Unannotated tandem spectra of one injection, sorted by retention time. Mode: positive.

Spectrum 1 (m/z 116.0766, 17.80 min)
72.0820 ... 5; 74.0992 ... 100

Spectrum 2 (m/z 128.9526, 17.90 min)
57.0717 ... 2; 84.9621 ... 8; 87.0546 ... 12; 87.0612 ... 6; 105.0341 ... 4; 112.0951 ... 4; 128.9500 ... 50; 128.9532 ... 100

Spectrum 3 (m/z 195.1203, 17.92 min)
88.9379 ... 8; 89.0565 ... 31; 116.9666 ... 23; 116.9742 ... 8; 126.0734 ... 8; 133.0867 ... 23; 133.0965 ... 8; 136.0516 ... 8; 177.0882 ... 15; 195.1181 ... 100

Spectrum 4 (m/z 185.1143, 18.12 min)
59.0622 ... 5; 71.0565 ... 5; 81.0412 ... 5; 84.0811 ... 10; 84.0889 ... 5; 102.0935 ... 5; 107.0722 ... 5; 124.9840 ... 5; 125.0519 ... 5; 126.0953 ... 10; 127.0426 ... 5; 128.0655 ... 5; 128.9592 ... 5; 129.0892 ... 5; 143.0677 ... 5; 185.1150 ... 100

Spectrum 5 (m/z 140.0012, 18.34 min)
54.9842 ... 3; 54.9936 ... 6; 82.0686 ... 3; 84.0865 ... 3; 96.9995 ... 3; 98.0726 ... 9; 98.9701 ... 18; 98.9729 ... 61; 98.9757 ... 100; 98.9786 ... 52; 99.0882 ... 6; 140.0005 ... 27

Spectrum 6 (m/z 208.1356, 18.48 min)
58.0752 ... 5; 149.0561 ... 15; 166.0958 ... 11; 166.1068 ... 11; 166.1322 ... 15; 166.1377 ... 15; 208.1327 ... 100; 208.1389 ... 42

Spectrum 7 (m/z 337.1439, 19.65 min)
59.0623 ... 100; 59.0688 ... 67; 216.9442 ... 16; 279.0886 ... 16; 318.9339 ... 8; 319.0248 ... 8; 319.0475 ... 8; 320.0755 ... 8; 337.1447 ... 33

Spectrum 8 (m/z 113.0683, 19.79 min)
55.0333 ... 50; 58.0675 ... 50; 67.0637 ... 50; 69.0369 ... 100; 69.0440 ... 50; 69.8871 ... 50; 71.0602 ... 50; 71.9586 ... 50; 84.0838 ... 50; 84.9983 ... 50; 85.0765 ... 50; 86.0515 ... 50; 95.0486 ... 50

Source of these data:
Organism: Homo sapiens
Preparation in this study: Plasma lipid extraction; UPLC (ACQUITY H-Class) coupled to TripleTOF 5600 mass spectrometer.
Sample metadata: material: plasma; clinical group: healthy control
Study: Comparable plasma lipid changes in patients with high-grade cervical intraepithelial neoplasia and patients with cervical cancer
